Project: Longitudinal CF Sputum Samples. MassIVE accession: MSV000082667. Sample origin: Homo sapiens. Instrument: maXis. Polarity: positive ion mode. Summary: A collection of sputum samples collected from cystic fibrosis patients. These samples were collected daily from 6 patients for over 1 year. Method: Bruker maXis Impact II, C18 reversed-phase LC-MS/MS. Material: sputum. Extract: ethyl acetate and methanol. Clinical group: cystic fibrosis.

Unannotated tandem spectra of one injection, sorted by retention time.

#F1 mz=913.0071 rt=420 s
data:
- [86.0913, 47]
- [136.0720, 37]
- [197.1269, 22]
- [215.1372, 22]
- [243.1327, 100]
- [249.1582, 33]
- [261.1432, 30]
- [277.1533, 40]
- [302.1359, 15]
- [348.1936, 32]
- [419.2257, 28]
- [490.3041, 17]
- [518.2979, 21]
- [760.4231, 19]

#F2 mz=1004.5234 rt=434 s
data:
- [84.0402, 18]
- [101.0671, 75]
- [136.0730, 75]
- [187.1415, 100]
- [215.1395, 42]
- [230.1457, 13]
- [267.1155, 27]
- [283.1284, 46]
- [284.1255, 43]
- [343.1979, 43]
- [395.1619, 14]
- [419.1971, 14]
- [447.1873, 37]
- [560.2705, 16]

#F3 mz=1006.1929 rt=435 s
data:
- [84.0401, 15]
- [101.0668, 61]
- [136.0732, 72]
- [187.1422, 100]
- [215.1380, 38]
- [267.1162, 24]
- [283.1295, 47]
- [284.1268, 32]
- [295.1114, 14]
- [343.1964, 41]
- [395.1613, 19]
- [447.1901, 42]
- [789.4169, 15]
- [888.4802, 13]

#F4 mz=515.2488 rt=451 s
data:
- [104.1017, 32]
- [107.0825, 4]
- [121.0592, 3]
- [124.9972, 12]
- [181.0818, 3]
- [184.0717, 100]
- [223.0934, 4]
- [337.2706, 5]
- [502.3278, 5]

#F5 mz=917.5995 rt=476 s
data:
- [104.1036, 36]
- [137.0547, 11]
- [266.2798, 16]
- [339.2900, 100]
- [340.2910, 11]
- [438.2999, 48]
- [439.3051, 15]
- [462.2923, 16]
- [480.3112, 33]
- [482.3588, 61]
- [483.3615, 18]
- [484.3756, 12]
- [677.9833, 20]
- [789.9926, 22]

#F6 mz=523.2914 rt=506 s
data:
- [88.0332, 11]
- [98.9796, 16]
- [106.0453, 5]
- [155.0094, 10]
- [173.0188, 7]
- [184.0714, 16]
- [341.3055, 100]
- [342.3087, 15]
- [354.2984, 13]
- [355.3029, 4]
- [465.2350, 5]

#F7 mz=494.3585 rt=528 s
data:
- [109.0981, 5]
- [123.0393, 5]
- [142.0222, 5]
- [235.1293, 4]
- [320.3310, 100]
- [321.3357, 17]
- [322.3391, 3]
- [338.3414, 18]
- [339.3493, 5]
- [492.3477, 6]

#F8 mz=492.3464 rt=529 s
data:
- [81.0645, 5]
- [84.0753, 5]
- [95.0780, 4]
- [98.9802, 4]
- [109.0982, 6]
- [155.0098, 6]
- [279.1229, 4]
- [320.3332, 100]
- [321.3343, 33]
- [322.3472, 4]
- [338.3420, 22]
- [339.3470, 6]
- [418.3081, 6]
- [474.3377, 4]

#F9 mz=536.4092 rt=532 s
data:
- [86.0932, 8]
- [98.9790, 5]
- [104.1035, 100]
- [109.0984, 6]
- [123.0361, 5]
- [124.9969, 20]
- [159.1138, 6]
- [166.0624, 11]
- [181.0274, 8]
- [184.0726, 59]
- [251.1319, 6]
- [295.1542, 5]
- [534.3887, 10]
- [536.4108, 29]

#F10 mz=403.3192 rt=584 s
data:
- [97.0610, 12]
- [113.0547, 6]
- [123.0388, 7]
- [123.0781, 8]
- [184.0695, 9]
- [197.0751, 7]
- [313.2076, 5]
- [403.3202, 100]

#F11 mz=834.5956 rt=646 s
data:
- [123.0362, 6]
- [184.0719, 73]
- [197.0791, 6]
- [224.2357, 6]
- [236.2368, 84]
- [237.2385, 13]
- [252.2682, 7]
- [254.2474, 9]
- [264.2694, 100]
- [265.2722, 12]
- [282.2790, 15]
- [474.4664, 15]
- [492.4787, 40]
- [493.4806, 15]

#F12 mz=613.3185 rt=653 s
data:
- [123.0369, 35]
- [126.0518, 12]
- [137.0535, 12]
- [138.0519, 72]
- [168.0633, 22]
- [181.0817, 15]
- [223.0913, 12]
- [237.1086, 18]
- [253.1056, 12]
- [255.1173, 13]
- [264.2700, 100]
- [265.2687, 17]
- [279.1163, 11]
- [282.2788, 23]

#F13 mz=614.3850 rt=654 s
data:
- [123.0381, 8]
- [126.0504, 14]
- [138.0519, 60]
- [139.0562, 11]
- [144.0629, 9]
- [168.0618, 16]
- [204.0831, 12]
- [237.1102, 8]
- [252.2676, 13]
- [264.2691, 100]
- [265.2722, 22]
- [282.2807, 11]
- [313.1621, 7]
- [323.1489, 7]

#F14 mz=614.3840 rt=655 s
data:
- [123.0393, 8]
- [126.0516, 13]
- [138.0526, 67]
- [139.0532, 6]
- [144.0634, 9]
- [168.0643, 21]
- [186.0727, 9]
- [204.0838, 7]
- [252.2685, 15]
- [264.2691, 100]
- [265.2726, 24]
- [282.2797, 14]
- [520.5079, 7]
- [521.5168, 5]

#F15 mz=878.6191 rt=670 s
data:
- [86.0904, 6]
- [123.0388, 6]
- [137.0562, 6]
- [184.0714, 100]
- [185.0730, 8]
- [195.0957, 5]
- [197.0770, 5]
- [252.2683, 11]
- [264.2690, 54]
- [265.2693, 10]
- [305.9817, 8]
- [369.1936, 5]
- [518.4924, 15]
- [536.5060, 18]

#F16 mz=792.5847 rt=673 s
data:
- [146.9781, 4]
- [184.0717, 100]
- [185.0756, 11]
- [605.5532, 17]
- [606.5559, 7]

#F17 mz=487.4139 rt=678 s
data:
- [109.0953, 4]
- [123.0385, 11]
- [137.0512, 6]
- [181.0855, 4]
- [295.1521, 3]
- [297.1299, 5]
- [325.1624, 4]
- [485.3966, 14]
- [487.4153, 100]

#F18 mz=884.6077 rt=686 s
data:
- [123.0369, 1]
- [137.0561, 2]
- [184.0706, 12]
- [195.0962, 1]
- [197.0772, 2]
- [249.1180, 1]
- [249.1434, 2]
- [253.1084, 1]
- [347.0900, 1]
- [365.1048, 2]
- [467.2607, 1]
- [489.4296, 1]
- [722.5451, 2]
- [884.6079, 100]

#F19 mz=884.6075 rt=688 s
data:
- [121.0591, 1]
- [123.0375, 2]
- [181.0857, 1]
- [184.0729, 10]
- [193.0822, 1]
- [253.1080, 1]
- [255.1197, 1]
- [295.1152, 1]
- [341.3029, 1]
- [347.0982, 2]
- [365.1031, 1]
- [627.5426, 1]
- [722.5593, 2]
- [884.6080, 100]

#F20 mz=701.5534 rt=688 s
data:
- [109.0952, 6]
- [123.0373, 11]
- [137.0540, 7]
- [181.0818, 6]
- [184.0722, 100]
- [185.0769, 9]
- [197.0742, 7]
- [237.1103, 6]
- [255.1195, 7]
- [266.2857, 7]
- [329.1551, 6]
- [337.2755, 27]
- [339.2907, 18]
- [699.5569, 8]

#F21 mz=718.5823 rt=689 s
data:
- [81.0627, 4]
- [86.0915, 3]
- [183.0610, 4]
- [184.0717, 100]
- [195.0961, 4]
- [256.2625, 7]
- [264.2719, 10]
- [282.2789, 13]
- [300.2919, 13]
- [318.3018, 5]
- [361.2789, 4]
- [520.5168, 5]
- [538.5211, 18]
- [539.5258, 8]

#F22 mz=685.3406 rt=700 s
data:
- [86.0910, 7]
- [123.0382, 19]
- [124.9985, 6]
- [137.0555, 14]
- [181.0816, 11]
- [184.0711, 100]
- [223.0975, 8]
- [237.1084, 8]
- [255.1234, 9]
- [265.1451, 8]
- [309.1705, 7]
- [311.1454, 9]
- [329.1615, 8]
- [383.2079, 7]

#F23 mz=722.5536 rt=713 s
data:
- [95.0824, 3]
- [119.0823, 2]
- [123.0378, 3]
- [184.0723, 78]
- [185.0718, 6]
- [279.2691, 5]
- [337.2759, 10]
- [339.2818, 3]
- [361.2734, 7]
- [362.2836, 2]
- [585.5289, 4]
- [722.5531, 100]

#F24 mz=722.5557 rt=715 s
data:
- [95.0806, 4]
- [123.0390, 7]
- [123.1142, 3]
- [184.0715, 100]
- [185.0742, 7]
- [209.0770, 3]
- [237.1100, 4]
- [255.1199, 3]
- [337.2719, 15]
- [339.2942, 5]
- [361.2766, 5]
- [722.5565, 46]

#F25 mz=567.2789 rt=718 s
data:
- [123.0370, 21]
- [137.0572, 12]
- [193.0822, 18]
- [209.0774, 11]
- [221.1155, 9]
- [282.2785, 100]
- [283.2857, 18]
- [295.1141, 11]
- [295.1544, 9]
- [299.3075, 14]
- [309.3271, 15]
- [310.3100, 76]
- [311.3143, 22]
- [323.1513, 10]

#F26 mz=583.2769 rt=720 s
data:
- [121.0592, 73]
- [123.0381, 97]
- [181.0806, 100]
- [191.0659, 54]
- [193.0818, 69]
- [209.0755, 96]
- [221.1161, 61]
- [235.1278, 53]
- [237.1127, 59]
- [279.1236, 87]
- [295.1138, 62]
- [295.1519, 66]
- [297.1268, 52]
- [329.1568, 98]

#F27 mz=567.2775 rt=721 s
data:
- [123.0372, 26]
- [181.0826, 15]
- [193.0838, 10]
- [195.0975, 12]
- [267.1196, 9]
- [281.2957, 19]
- [282.2789, 98]
- [283.2812, 19]
- [293.1353, 11]
- [299.3060, 26]
- [310.3115, 100]
- [311.3135, 19]
- [325.1589, 10]
- [327.3394, 11]

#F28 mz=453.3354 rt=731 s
data:
- [121.0607, 5]
- [123.0386, 15]
- [137.0529, 5]
- [187.0355, 100]
- [188.0394, 11]
- [193.0805, 4]
- [207.0975, 4]
- [209.0780, 6]
- [221.1131, 6]
- [223.0933, 5]
- [251.1252, 4]
- [267.1242, 4]
- [451.2278, 5]
- [453.3369, 7]

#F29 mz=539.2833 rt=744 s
data:
- [121.0599, 15]
- [123.0382, 29]
- [125.0167, 12]
- [165.0892, 13]
- [181.0836, 14]
- [193.0837, 23]
- [223.0937, 15]
- [250.2513, 12]
- [251.1250, 13]
- [255.1201, 13]
- [262.2534, 100]
- [263.2601, 34]
- [280.2658, 14]
- [323.1516, 15]

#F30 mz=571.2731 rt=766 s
data:
- [123.0381, 74]
- [137.0542, 100]
- [177.0876, 25]
- [181.0789, 47]
- [197.0763, 37]
- [209.0754, 43]
- [211.0974, 30]
- [221.1141, 28]
- [223.0941, 28]
- [237.1096, 35]
- [249.1102, 27]
- [323.1513, 28]
- [569.3231, 44]
- [569.4865, 46]

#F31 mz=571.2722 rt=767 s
data:
- [121.0572, 30]
- [123.0378, 100]
- [137.0560, 37]
- [179.0662, 35]
- [181.0822, 62]
- [193.0819, 37]
- [195.0973, 30]
- [209.0748, 32]
- [237.1116, 38]
- [255.1201, 39]
- [267.1200, 33]
- [295.1512, 37]
- [313.1605, 35]
- [569.4965, 36]

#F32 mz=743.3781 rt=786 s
data:
- [123.0400, 18]
- [137.0539, 10]
- [181.0832, 12]
- [183.0628, 10]
- [184.0711, 100]
- [197.0749, 8]
- [209.0781, 9]
- [223.0935, 10]
- [237.1085, 9]
- [255.1204, 16]
- [267.1192, 9]
- [329.1569, 10]
- [385.1860, 9]
- [603.5375, 10]

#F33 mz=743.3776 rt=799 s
data:
- [123.0385, 27]
- [137.0533, 22]
- [179.0670, 11]
- [181.0833, 12]
- [184.0708, 100]
- [196.0689, 11]
- [197.0762, 28]
- [209.0791, 11]
- [223.0955, 17]
- [237.1106, 12]
- [255.1196, 26]
- [269.1352, 10]
- [603.5362, 22]
- [605.5552, 15]

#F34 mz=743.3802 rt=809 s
data:
- [123.0379, 10]
- [137.0556, 13]
- [181.0849, 7]
- [184.0723, 100]
- [185.0762, 7]
- [193.0825, 6]
- [197.0760, 7]
- [209.0787, 8]
- [235.1324, 7]
- [237.1085, 11]
- [255.1179, 13]
- [385.1817, 12]
- [603.5344, 8]
- [604.5402, 7]

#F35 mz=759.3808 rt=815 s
data:
- [123.0384, 22]
- [137.0538, 11]
- [146.9785, 15]
- [181.0829, 12]
- [184.0715, 100]
- [185.0740, 13]
- [197.0771, 10]
- [211.0954, 19]
- [253.1029, 12]
- [255.1205, 14]
- [267.1198, 9]
- [311.1485, 10]
- [385.1851, 15]
- [551.5042, 9]

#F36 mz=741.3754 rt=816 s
data:
- [121.0584, 8]
- [123.0390, 17]
- [137.0547, 10]
- [183.0584, 8]
- [184.0718, 100]
- [197.0769, 8]
- [209.0757, 10]
- [211.0940, 12]
- [251.1233, 7]
- [253.1054, 8]
- [255.1224, 10]
- [267.1176, 8]
- [313.1664, 7]
- [603.5400, 9]

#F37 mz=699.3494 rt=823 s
data:
- [123.0384, 13]
- [137.0557, 5]
- [165.0860, 4]
- [181.0816, 8]
- [184.0714, 100]
- [197.0717, 5]
- [209.0775, 6]
- [251.1255, 7]
- [253.1036, 5]
- [255.1226, 14]
- [323.1467, 4]
- [369.1874, 5]
- [381.1906, 6]
- [397.1795, 4]

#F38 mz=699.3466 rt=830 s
data:
- [123.0376, 18]
- [137.0533, 9]
- [181.0797, 6]
- [184.0721, 100]
- [193.0836, 8]
- [195.0994, 8]
- [197.0788, 10]
- [207.0965, 5]
- [209.0767, 7]
- [223.0948, 6]
- [237.1091, 12]
- [267.1115, 6]
- [339.1771, 6]
- [697.6298, 6]

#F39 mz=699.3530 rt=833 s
data:
- [123.0373, 16]
- [137.0528, 11]
- [184.0718, 100]
- [193.0818, 6]
- [197.0769, 10]
- [209.0782, 6]
- [253.1032, 7]
- [255.1189, 7]
- [295.1519, 9]
- [329.1575, 7]
- [341.1557, 6]
- [353.1562, 8]
- [397.1778, 7]
- [697.6063, 7]

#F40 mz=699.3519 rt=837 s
data:
- [123.0397, 33]
- [177.0887, 8]
- [179.0643, 7]
- [181.0810, 10]
- [184.0723, 100]
- [211.0936, 7]
- [221.1149, 11]
- [223.0929, 8]
- [235.1307, 7]
- [255.1211, 19]
- [309.1291, 8]
- [323.1502, 8]
- [397.1809, 8]
- [697.6071, 10]

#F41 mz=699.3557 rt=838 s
data:
- [121.0591, 6]
- [123.0385, 22]
- [137.0547, 10]
- [181.0813, 7]
- [184.0723, 100]
- [185.0749, 8]
- [195.0978, 8]
- [197.0746, 7]
- [221.1160, 7]
- [253.1070, 6]
- [255.1170, 6]
- [295.1550, 7]
- [385.1870, 6]
- [399.2086, 6]
